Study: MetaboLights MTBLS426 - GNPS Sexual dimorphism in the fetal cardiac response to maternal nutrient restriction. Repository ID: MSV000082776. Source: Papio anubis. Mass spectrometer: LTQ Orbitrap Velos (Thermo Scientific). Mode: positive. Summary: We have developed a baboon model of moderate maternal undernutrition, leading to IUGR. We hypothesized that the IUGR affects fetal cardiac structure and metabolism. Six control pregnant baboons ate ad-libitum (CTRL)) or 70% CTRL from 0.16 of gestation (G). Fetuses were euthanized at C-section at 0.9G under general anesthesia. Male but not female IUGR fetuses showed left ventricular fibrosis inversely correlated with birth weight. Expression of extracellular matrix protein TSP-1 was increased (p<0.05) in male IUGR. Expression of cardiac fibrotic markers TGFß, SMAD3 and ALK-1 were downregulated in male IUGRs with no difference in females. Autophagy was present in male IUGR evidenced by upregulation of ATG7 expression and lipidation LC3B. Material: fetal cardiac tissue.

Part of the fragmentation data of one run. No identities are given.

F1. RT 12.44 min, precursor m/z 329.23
83.0686 25.7 / 109.1345 8.0 / 127.0712 13.1 / 175.0907 26.2 / 185.0871 10.7 / 209.1235 32.7 / 211.0976 8.1 / 227.2020 16.7
233.1935 17.6 / 247.0161 14.1 / 251.0505 49.0 / 253.0439 100.0 / 255.2247 19.8 / 261.8495 9.6 / 268.8601 9.4 / 271.0206 8.3
285.1050 12.4 / 287.2436 17.2 / 291.1432 8.0 / 303.0626 18.5 / 311.1919 68.9 / 312.2024 33.1

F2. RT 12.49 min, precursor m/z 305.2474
193.1365 4.2 / 215.1172 3.1 / 235.1263 100.0 / 245.0539 10.8 / 261.0564 4.7 / 262.9996 6.3 / 269.1769 14.5 / 287.2052 9.5
288.1445 5.6

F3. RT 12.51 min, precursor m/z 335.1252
83.0205 5.5 / 89.0560 6.4 / 95.0451 27.7 / 133.1512 10.9 / 154.9734 7.9 / 163.0199 4.8 / 171.0832 5.9 / 193.1750 12.7
202.0622 26.0 / 209.1827 28.3 / 233.1887 4.8 / 239.1786 16.1 / 245.2999 13.2 / 247.0825 6.9 / 267.3140 6.4 / 291.2787 29.7
293.1966 11.4 / 297.1346 5.4 / 299.2933 16.8 / 300.3163 12.3 / 309.0203 11.7 / 317.2483 100.0

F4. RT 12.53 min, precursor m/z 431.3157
297.2079 3.1 / 319.0164 3.8 / 320.8906 5.5 / 375.1836 11.8 / 377.3732 9.6 / 395.3223 100.0 / 413.3187 75.9 / 413.9819 4.6

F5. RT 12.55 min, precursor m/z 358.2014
144.1047 4.2 / 187.0799 4.0 / 191.1766 3.8 / 205.9413 5.7 / 231.1861 4.4 / 243.9720 6.0 / 256.1511 8.2 / 274.2887 3.6
299.1817 28.2 / 313.1876 100.0 / 317.0298 8.5 / 323.3576 3.2 / 326.1743 3.4 / 340.3015 11.5 / 341.2176 3.4 / 342.1056 4.2

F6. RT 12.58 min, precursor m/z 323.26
117.9282 5.8 / 160.8863 9.1 / 235.1698 25.1 / 264.9847 9.7 / 265.9877 7.0 / 280.8866 58.6 / 281.8876 7.2 / 298.8960 17.4
305.2034 7.8 / 305.2472 100.0 / 314.0724 7.3

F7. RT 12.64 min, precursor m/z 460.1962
118.9993 100.0 / 132.9452 16.5 / 135.0771 13.0 / 151.1196 5.6 / 185.0886 14.1 / 216.1733 13.3 / 265.1961 36.9 / 268.2956 5.6
280.2582 8.6 / 295.1256 14.5 / 323.2439 8.1 / 340.2195 3.7 / 366.2849 92.7 / 384.4068 3.6 / 404.2455 4.9 / 414.4406 9.6
415.2833 31.1 / 441.7194 5.0 / 442.4505 14.8 / 443.2790 8.1 / 450.9912 5.7 / 451.9623 8.0

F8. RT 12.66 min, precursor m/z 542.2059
183.9884 26.6 / 519.9092 3.7 / 524.2986 26.9 / 525.2537 100.0 / 533.1733 3.5

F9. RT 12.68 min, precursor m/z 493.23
217.1435 15.4 / 263.3090 11.7 / 279.2084 33.9 / 280.8909 17.9 / 300.7755 18.6 / 321.3967 17.0 / 355.3653 16.9 / 369.3987 28.3
385.9734 64.0 / 393.0237 60.5 / 400.3197 18.0 / 419.4522 19.2 / 430.3133 15.7 / 433.0182 45.5 / 435.2937 34.0 / 443.3550 25.1
447.5038 50.4 / 448.4625 19.6 / 449.1668 11.5 / 474.7624 47.7 / 475.5358 100.0 / 482.8565 16.2

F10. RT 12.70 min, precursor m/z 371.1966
123.1025 7.9 / 128.9835 13.6 / 147.0786 3.8 / 200.1544 8.0 / 202.0730 3.2 / 209.2403 3.5 / 241.1168 7.4 / 259.1945 16.3
264.1702 3.9 / 268.3177 100.0 / 297.2060 5.2 / 303.9207 7.1 / 311.2712 25.0 / 312.1873 5.5 / 313.1329 12.2 / 313.8809 6.4
315.2430 22.9 / 327.2567 4.5 / 353.2795 32.0 / 354.3222 5.9 / 355.0745 33.8 / 356.3216 3.4

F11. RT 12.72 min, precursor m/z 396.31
84.9926 48.6 / 133.0897 43.8 / 135.1013 37.9 / 139.0938 29.4 / 165.0984 64.4 / 189.2387 27.7 / 234.7459 23.8 / 255.2751 32.5
263.2023 20.5 / 267.2985 37.6 / 277.2569 21.2 / 295.2632 34.7 / 309.1938 25.5 / 333.0839 48.6 / 336.3275 25.9 / 337.3829 78.8
338.3646 66.8 / 351.2356 27.9 / 360.4116 23.4 / 364.4204 43.5 / 371.1387 29.7 / 379.3724 100.0

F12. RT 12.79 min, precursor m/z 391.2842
113.0855 24.2 / 123.0267 6.0 / 148.9782 100.0 / 167.1383 23.1 / 237.1723 4.4 / 250.2284 3.3 / 261.1356 12.2 / 279.1640 98.8
307.9234 3.9 / 327.3415 3.2 / 331.0728 4.8 / 335.1850 14.8 / 355.2463 4.4 / 365.3766 3.6 / 369.1678 4.0 / 373.3008 22.7
374.3156 5.7

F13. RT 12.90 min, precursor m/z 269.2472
95.1203 8.3 / 99.0802 4.9 / 109.0618 32.2 / 111.1062 5.1 / 123.1191 41.5 / 127.0143 50.6 / 137.0688 24.5 / 145.0573 6.2
149.1000 10.0 / 163.1396 16.8 / 165.0808 5.5 / 191.1161 18.5 / 193.2332 7.0 / 205.2116 15.0 / 207.2118 7.0 / 209.2037 6.4
223.2618 13.3 / 225.1987 9.7 / 233.1937 100.0 / 233.8344 4.3 / 251.1842 87.3 / 252.2536 5.2

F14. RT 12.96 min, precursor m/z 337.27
81.0936 88.5 / 119.1395 31.1 / 121.1129 44.3 / 123.0942 27.2 / 133.1123 100.0 / 143.0627 42.4 / 147.1337 32.4 / 149.0914 87.6
161.1190 32.5 / 167.1045 38.8 / 187.1848 25.2 / 202.0249 74.6 / 215.1874 32.2 / 223.1751 56.5 / 234.2736 37.6 / 265.3081 29.9
266.2018 35.4 / 279.2698 37.3 / 280.2281 36.9 / 295.2658 72.3 / 296.1852 31.4 / 305.3032 46.4

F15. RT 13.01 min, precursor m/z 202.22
142.0298 100.0 / 142.9996 10.0 / 147.1758 4.3 / 160.0864 16.1 / 161.0440 16.1 / 162.1409 4.4 / 184.1164 7.3 / 184.8534 7.2

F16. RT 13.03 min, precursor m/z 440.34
145.0925 6.8 / 341.0365 5.1 / 371.3562 3.4 / 381.3733 11.6 / 382.4599 3.8 / 407.9379 5.9 / 418.2567 5.0 / 422.2370 14.6
423.3862 100.0

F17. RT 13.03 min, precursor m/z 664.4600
121.0628 6.3 / 133.0859 70.1 / 147.0813 9.5 / 160.1431 7.2 / 165.0910 11.2 / 177.1120 23.5 / 184.0732 100.0 / 188.9764 6.8
191.1034 8.6 / 233.1901 34.4 / 277.2158 67.9 / 321.2436 20.0 / 327.8838 5.4 / 400.2380 6.0 / 455.2225 6.2 / 516.0370 7.7
555.0316 9.2 / 647.4452 18.7

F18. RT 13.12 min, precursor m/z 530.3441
138.1278 6.7 / 142.1227 3.3 / 153.1513 6.2 / 168.1385 3.3 / 170.1540 100.0 / 183.1619 3.4 / 257.1992 3.7 / 286.1649 6.0
302.1962 9.8 / 385.2696 4.1 / 421.3065 17.6 / 439.3164 22.8 / 451.3169 6.0 / 453.3324 9.1 / 454.3408 9.6 / 467.3486 12.7
530.3423 6.8

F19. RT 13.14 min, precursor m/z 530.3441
170.1176 7.9 / 183.0809 4.4 / 421.3526 3.5 / 439.4100 27.7 / 451.4330 4.8 / 453.4237 12.8 / 454.4250 9.9 / 467.4624 100.0

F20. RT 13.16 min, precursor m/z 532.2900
123.0907 4.7 / 169.8791 16.2 / 199.1819 7.0 / 346.3502 9.5 / 375.2155 5.4 / 385.3387 3.1 / 403.3502 5.7 / 441.4691 7.9
453.2553 4.1 / 455.3411 6.8 / 456.5441 5.4 / 467.1709 3.6 / 469.4312 48.1 / 472.1573 4.0 / 474.3772 3.4 / 483.5305 7.4
488.4253 4.8 / 497.5565 6.0 / 514.5234 9.6 / 515.4332 100.0 / 523.1874 4.5

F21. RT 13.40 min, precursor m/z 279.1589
149.0078 39.6 / 205.0416 100.0 / 223.1336 4.3 / 243.2899 4.6 / 261.2409 14.6

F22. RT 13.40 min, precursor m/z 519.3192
100.0755 1.3 / 124.1121 0.8 / 136.0524 9.6 / 170.1536 0.9 / 182.1544 0.9 / 184.0732 2.6 / 184.1696 2.9 / 202.1072 1.2
218.1304 2.0 / 302.1966 1.8 / 379.1996 3.8 / 383.2538 3.5 / 419.2305 24.2 / 425.2997 0.9 / 453.3323 2.3 / 456.3193 5.5
483.3424 11.5 / 519.3195 100.0

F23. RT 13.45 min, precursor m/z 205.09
103.0056 100.0 / 145.0283 85.7 / 163.0396 72.0 / 165.7946 40.3 / 187.1480 43.8 / 199.2367 43.3

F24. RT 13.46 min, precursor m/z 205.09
109.0823 3.9 / 135.0624 25.1 / 144.0144 11.1 / 145.0830 100.0 / 149.1083 15.5 / 161.0655 11.8 / 163.0686 33.6 / 164.0172 25.4
187.2061 6.0

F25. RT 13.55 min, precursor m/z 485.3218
116.0240 100.0 / 123.0715 19.1 / 138.1390 9.4 / 142.1017 3.0 / 198.1661 31.9 / 284.2902 3.9 / 316.3394 6.1 / 334.8482 13.6
378.2393 10.0 / 384.7375 3.4 / 385.4530 9.4 / 392.9766 6.9 / 410.4637 10.4 / 419.3657 3.4 / 425.3194 30.8 / 436.3900 4.4
438.4357 60.7 / 439.4487 5.4 / 467.4178 39.2 / 468.4330 95.2 / 469.4344 6.1 / 477.1903 10.2

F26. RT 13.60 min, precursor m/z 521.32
413.2776 5.6 / 421.8616 100.0 / 453.4242 3.7 / 459.1782 38.9 / 483.4521 17.4 / 485.4288 3.1

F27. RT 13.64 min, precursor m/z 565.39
466.0369 35.4 / 497.5314 4.8 / 498.2332 4.4 / 503.1426 100.0 / 503.8878 22.2 / 547.4721 3.6 / 548.3869 3.8

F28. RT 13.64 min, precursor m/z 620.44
121.0644 11.6 / 131.0705 10.7 / 133.0859 100.0 / 147.0802 8.8 / 165.0914 29.4 / 175.0978 7.0 / 177.1123 42.9 / 184.0731 33.0
191.1068 9.8 / 209.1166 11.0 / 221.1384 11.8 / 233.1896 28.2 / 259.2061 6.9 / 277.2165 88.7 / 309.1965 4.2 / 321.2426 12.1
328.6846 4.2 / 397.2437 4.6 / 421.9196 4.2 / 491.2853 17.0 / 603.4092 24.3 / 620.4443 11.3

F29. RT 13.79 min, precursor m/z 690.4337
183.9719 100.0 / 185.0282 5.9 / 243.2496 5.0 / 295.8638 3.4 / 350.2726 6.0 / 356.3831 4.6 / 507.5439 4.0 / 544.9406 6.0
580.4698 4.9 / 588.9783 16.9 / 589.5912 3.4 / 591.4844 3.8 / 598.2490 22.7 / 604.4535 7.0 / 613.6806 4.1 / 624.1041 3.5
627.6782 7.7 / 630.3878 5.7 / 646.4853 8.3 / 672.6447 40.4 / 673.6355 8.6 / 678.6041 5.0

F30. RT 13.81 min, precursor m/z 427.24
111.0242 6.8 / 123.0398 4.7 / 129.0936 25.9 / 185.2082 10.6 / 216.8943 4.4 / 269.2421 100.0 / 275.2074 7.1 / 287.3105 14.7
301.2115 6.3 / 320.0535 13.9 / 336.2734 9.6 / 339.9458 4.8 / 367.2957 10.6 / 368.3232 10.8 / 369.0753 5.2 / 377.6683 4.8
385.1158 19.8 / 386.1821 7.3 / 391.1060 5.9 / 407.3409 6.4 / 409.2222 34.7 / 418.3434 6.1

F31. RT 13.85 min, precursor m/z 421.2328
95.1276 6.8 / 137.0435 6.4 / 155.0840 60.8 / 184.1726 7.7 / 203.0706 7.1 / 221.1382 13.9 / 267.2997 14.1 / 312.8057 8.7
313.9291 11.5 / 314.8993 7.9 / 321.2842 100.0 / 322.3101 11.0 / 352.1433 10.7 / 361.2635 13.7 / 362.4048 8.8 / 363.2685 5.6
379.1260 13.4 / 383.2923 18.7 / 391.1323 7.2 / 403.3548 43.2 / 404.2354 21.5 / 404.8997 8.3

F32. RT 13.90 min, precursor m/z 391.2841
71.0826 13.9 / 113.0451 31.6 / 148.9424 85.1 / 167.0120 25.9 / 195.0319 3.7 / 211.8851 3.7 / 221.1678 4.7 / 237.1905 8.0
261.1790 9.9 / 279.1913 100.0 / 291.2177 3.4 / 307.1573 7.6 / 321.8607 7.7 / 331.1163 4.6 / 333.0041 4.0 / 355.2505 5.9
361.2107 3.9 / 366.1182 4.6 / 373.3528 23.3 / 374.1091 4.0 / 375.1230 4.7 / 382.2765 8.8

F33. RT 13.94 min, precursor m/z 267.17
98.9816 6.6 / 155.0052 21.1 / 207.1727 5.1 / 209.2072 3.4 / 211.0950 100.0 / 231.2185 6.7 / 249.2720 12.4

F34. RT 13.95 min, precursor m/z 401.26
96.0159 5.9 / 98.9838 10.1 / 101.0960 13.7 / 113.8384 6.2 / 125.0002 10.0 / 143.0103 23.0 / 145.0148 9.2 / 171.0791 6.6
199.0729 100.0 / 200.0763 73.3 / 201.0773 76.2 / 299.1592 9.1 / 300.1668 21.5 / 301.1663 45.0 / 311.2929 10.0 / 338.0957 6.4
381.2566 7.0 / 383.3225 10.3

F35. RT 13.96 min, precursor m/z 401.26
199.0422 10.6 / 200.0270 9.3 / 200.9845 5.4 / 299.1502 18.8 / 300.1673 42.1 / 301.1311 100.0 / 383.2534 15.3

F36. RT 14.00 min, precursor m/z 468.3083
104.0258 10.7 / 184.0203 29.8 / 450.3931 100.0 / 451.3994 5.2

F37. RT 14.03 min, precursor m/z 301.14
97.0085 1.8 / 102.1095 1.8 / 171.0061 3.2 / 231.1379 15.6 / 232.1214 2.3 / 240.2314 6.2 / 240.9881 2.9 / 245.0789 5.8
301.1410 100.0

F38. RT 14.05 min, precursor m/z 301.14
163.1076 6.9 / 188.0929 11.4 / 199.1652 15.9 / 200.1105 7.5 / 215.1971 6.6 / 217.1208 10.3 / 223.1523 17.6 / 231.1514 6.8
241.1472 89.6 / 243.2367 9.2 / 245.1765 34.4 / 247.2070 11.5 / 254.1985 20.8 / 260.0610 69.3 / 261.0453 35.0 / 275.2204 12.8
275.9189 6.9 / 277.0900 8.3 / 278.0558 47.2 / 283.2269 90.5 / 284.2571 100.0 / 293.0920 9.0

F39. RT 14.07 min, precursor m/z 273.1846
127.1000 3.3 / 141.1132 13.6 / 177.2179 3.2 / 185.1622 100.0 / 198.8358 7.6 / 201.1392 3.2 / 244.1508 4.4 / 255.2059 41.9

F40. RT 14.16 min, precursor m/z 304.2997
83.9734 8.8 / 91.0806 19.4 / 142.0148 7.8 / 175.1060 7.2 / 183.1837 10.3 / 193.0974 12.3 / 238.0562 10.4 / 241.2036 13.6
243.0992 12.9 / 244.1442 87.5 / 245.0338 39.0 / 246.9578 12.6 / 248.2112 13.6 / 258.2647 11.0 / 262.1125 11.0 / 264.1411 9.2
269.2507 27.9 / 279.0178 9.6 / 280.9354 23.2 / 282.1366 11.6 / 285.9344 54.2 / 287.2636 100.0

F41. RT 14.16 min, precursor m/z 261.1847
91.0538 3.5 / 97.1010 19.9 / 105.0697 6.4 / 117.0697 8.7 / 131.0855 4.8 / 139.1118 3.8 / 145.1012 10.6 / 159.1168 100.0
173.1322 5.5 / 187.1118 6.2 / 225.1637 8.8 / 243.1743 99.5 / 261.1844 34.1

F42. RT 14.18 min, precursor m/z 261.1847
159.0652 35.7 / 187.0052 10.2 / 225.1557 11.1 / 243.1709 100.0 / 244.1652 3.7

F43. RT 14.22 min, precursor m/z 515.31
146.0511 13.0 / 243.1134 23.0 / 251.9635 14.2 / 269.1720 11.8 / 321.3412 21.8 / 340.2627 27.9 / 357.4165 17.3 / 361.6815 11.4
381.7549 11.9 / 437.9739 27.4 / 443.1161 12.3 / 452.8531 19.8 / 456.0103 28.5 / 464.2203 10.4 / 465.3868 100.0 / 470.9566 45.5
471.7766 15.0 / 483.3324 12.8 / 485.8751 12.0 / 490.3547 16.2 / 497.3315 41.1 / 506.5147 31.4

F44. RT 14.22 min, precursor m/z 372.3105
95.0851 3.2 / 97.1011 1.8 / 109.1013 3.1 / 121.0985 1.1 / 123.1167 2.4 / 130.1129 1.1 / 144.1020 14.4 / 193.1940 1.9
211.2058 11.6 / 229.2159 3.1 / 253.9866 1.3 / 283.2621 7.0 / 313.2372 34.1 / 372.3110 100.0

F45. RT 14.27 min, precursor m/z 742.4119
184.1195 13.3 / 202.1687 4.9 / 227.1861 15.0 / 228.0756 6.0 / 324.3681 8.4 / 326.3146 8.3 / 371.3712 71.9 / 373.2800 100.0
374.3676 6.0 / 455.4739 5.5 / 467.5398 7.2 / 555.9753 5.5 / 573.4892 5.8 / 601.7235 4.7 / 683.5046 7.9 / 684.6224 4.6
695.5175 20.7 / 710.5861 11.3 / 724.0497 10.8 / 724.8859 26.1 / 725.7261 54.8 / 742.4222 6.5

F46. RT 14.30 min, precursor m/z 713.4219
123.1169 8.8 / 159.0654 5.0 / 216.1231 100.0 / 242.1389 5.5 / 298.2014 14.8 / 499.3019 13.1 / 713.4227 29.9

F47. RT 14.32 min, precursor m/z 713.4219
158.9755 5.7 / 216.0485 100.0 / 242.1357 4.1 / 298.1773 36.4 / 416.2902 10.3 / 499.3693 74.3 / 538.4287 7.6 / 581.4532 46.2

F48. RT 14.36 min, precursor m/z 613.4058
159.0563 4.5 / 166.1447 3.8 / 198.1249 11.3 / 216.1193 37.8 / 298.1940 49.2 / 316.2828 8.9 / 380.4707 3.0 / 399.3885 35.4
406.3595 6.7 / 416.3763 25.2 / 481.4530 100.0 / 482.5093 4.4 / 538.3769 19.6 / 581.5422 4.7 / 592.2468 3.6 / 595.6158 4.2
604.7775 3.0

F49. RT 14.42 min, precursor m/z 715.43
123.1168 12.6 / 124.1200 4.0 / 166.1591 3.0 / 216.1230 100.0 / 217.1265 45.2 / 218.1279 7.1 / 242.1386 3.5 / 298.2011 25.2
299.2047 22.1 / 300.2072 4.7 / 499.3019 11.1 / 500.3043 23.7 / 501.3076 12.0 / 715.4273 77.7

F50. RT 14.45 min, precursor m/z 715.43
159.0442 7.0 / 216.0524 97.0 / 217.0650 55.3 / 218.0648 17.2 / 298.1838 56.5 / 299.2172 50.0 / 300.2772 17.8 / 416.3297 10.9
417.3181 12.7 / 460.4537 5.5 / 499.3851 39.7 / 500.4055 99.5 / 501.4037 61.8 / 539.4689 6.3 / 540.7390 6.7 / 581.4570 7.4
582.4955 43.2 / 583.5065 22.4 / 620.3721 6.0 / 643.9096 10.4 / 649.6351 100.0 / 697.5331 4.8

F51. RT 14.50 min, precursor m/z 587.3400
123.1169 37.7 / 124.1202 15.1 / 125.1234 5.8 / 159.0655 5.8 / 198.8095 3.6 / 202.1072 13.1 / 203.1110 10.1 / 207.1935 3.9
216.1228 100.0 / 217.1264 62.6 / 218.1280 30.7 / 298.2022 4.3 / 314.0829 3.4 / 322.0325 3.3 / 324.2175 7.4 / 325.2188 6.6
326.2250 7.9 / 371.2167 26.6 / 372.2202 40.6 / 373.2240 45.1 / 399.2406 4.8 / 587.3427 49.6

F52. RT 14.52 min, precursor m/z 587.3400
159.9913 5.5 / 216.0413 39.6 / 217.0452 41.9 / 218.0934 13.4 / 298.2730 8.5 / 300.2852 10.2 / 324.2031 7.0 / 333.3380 7.3
371.2787 53.2 / 372.2042 71.9 / 373.2327 100.0 / 417.2989 6.5 / 494.5587 10.2 / 495.3253 6.6 / 527.3484 15.8 / 529.0936 16.8
537.6759 8.9 / 540.3949 14.7 / 555.5872 9.2 / 567.4502 5.6 / 569.5191 41.7 / 570.5801 18.5

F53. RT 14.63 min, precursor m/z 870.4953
202.1902 4.5 / 216.1420 49.5 / 298.3215 19.6 / 326.2667 5.4 / 367.4021 3.3 / 373.2884 95.9 / 399.4600 3.0 / 416.2989 6.6
455.3658 44.4 / 499.4055 30.2 / 538.5884 4.6 / 573.5211 23.6 / 581.5395 36.9 / 656.5918 100.0 / 685.8262 4.4 / 695.5422 8.5
699.6566 13.5 / 738.7867 17.8 / 811.7476 3.2 / 823.6653 27.8 / 834.7838 5.1 / 852.7231 14.5

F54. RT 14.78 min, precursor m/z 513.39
116.0621 100.0 / 123.1352 6.7 / 142.1012 10.1 / 184.1143 3.9 / 198.1305 34.4 / 199.1172 3.4 / 316.2166 29.3 / 406.6989 5.3
413.7753 5.7 / 414.9301 3.2 / 438.4826 47.0 / 439.4071 5.0 / 455.3676 4.9 / 469.2177 4.2 / 481.1701 4.1 / 487.3083 3.2
490.9781 3.0 / 495.3136 17.1 / 496.3972 9.0

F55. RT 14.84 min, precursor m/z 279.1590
143.1308 4.1 / 148.9408 19.5 / 151.1678 7.5 / 167.0732 7.3 / 173.1573 3.6 / 177.1813 3.9 / 179.1976 3.0 / 205.0930 100.0
219.1421 3.5 / 237.1915 14.4 / 243.2401 9.3 / 261.2490 28.0

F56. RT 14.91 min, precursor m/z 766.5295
121.0648 17.5 / 131.0702 7.5 / 133.0859 100.0 / 147.0805 17.1 / 149.0964 9.0 / 163.1112 4.8 / 165.0911 18.8 / 175.0965 5.6
177.1122 21.9 / 184.0732 59.2 / 191.1066 4.5 / 193.1220 3.1 / 209.1166 5.6 / 247.2055 67.2 / 273.2221 7.3 / 289.2510 3.9
291.2319 71.7

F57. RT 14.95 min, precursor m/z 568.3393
184.0307 98.3 / 502.7845 36.8 / 550.4384 100.0

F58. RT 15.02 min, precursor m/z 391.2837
71.0857 11.9 / 113.0740 20.3 / 148.9545 100.0 / 167.0111 13.9 / 195.1022 3.5 / 233.2384 4.3 / 237.2024 3.4 / 261.0570 17.7
279.2271 60.1 / 299.1617 4.7 / 317.3291 5.8 / 331.1873 4.0 / 333.9031 5.9 / 347.0335 4.8 / 349.2012 6.6 / 359.3350 3.3
373.4395 35.5 / 383.1332 3.5

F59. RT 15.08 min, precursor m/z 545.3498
184.1384 33.5 / 208.1155 33.1 / 292.3146 7.2 / 307.2466 7.2 / 349.2439 10.1 / 401.8944 12.6 / 411.3013 10.3 / 451.3764 7.5
466.5305 10.6 / 471.1985 10.4 / 472.9064 100.0 / 478.2146 75.9 / 480.3310 10.9 / 486.4151 10.3 / 503.4253 9.7 / 515.5187 9.0
519.0214 11.4 / 523.1653 8.4 / 527.5059 80.2 / 528.5189 43.8 / 533.1548 8.0 / 536.5554 15.6

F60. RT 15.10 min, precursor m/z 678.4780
121.0646 20.5 / 131.0700 6.1 / 133.0858 86.2 / 147.0803 16.4 / 149.0960 8.1 / 163.1112 4.8 / 165.0910 20.0 / 175.0959 3.7
177.1119 22.9 / 184.0731 100.0 / 191.1061 3.7 / 193.1208 5.2 / 209.1181 5.4 / 247.2055 60.3 / 273.2205 6.9 / 291.2318 86.0
335.2589 3.2 / 449.1818 3.1

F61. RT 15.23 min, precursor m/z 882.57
202.1001 4.7 / 216.1473 12.4 / 298.1995 46.1 / 302.2443 3.6 / 367.3972 3.9 / 385.3430 47.3 / 416.3480 9.1 / 467.4517 65.3
485.4714 3.4 / 499.4196 46.0 / 581.5110 100.0 / 585.5964 23.9 / 668.6808 55.0 / 699.5311 42.1 / 750.6906 91.7 / 751.4352 3.3
864.6741 7.2

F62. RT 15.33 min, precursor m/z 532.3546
319.1091 3.9 / 375.1723 100.0 / 431.2345 88.9 / 487.2975 32.2 / 532.3557 6.0

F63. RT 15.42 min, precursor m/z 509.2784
227.1950 15.2 / 381.6877 8.5 / 397.3283 7.0 / 402.3178 20.6 / 403.3208 10.0 / 404.1538 7.3 / 407.1630 13.7 / 415.3407 9.9
416.4226 61.2 / 417.3092 28.1 / 422.3864 10.5 / 437.8737 8.8 / 449.3949 15.2 / 453.2879 100.0 / 454.3105 41.2 / 477.3811 19.5
479.4316 12.9 / 490.4145 7.5 / 491.4868 32.8 / 492.4631 10.5 / 500.3466 14.0 / 500.9629 44.6
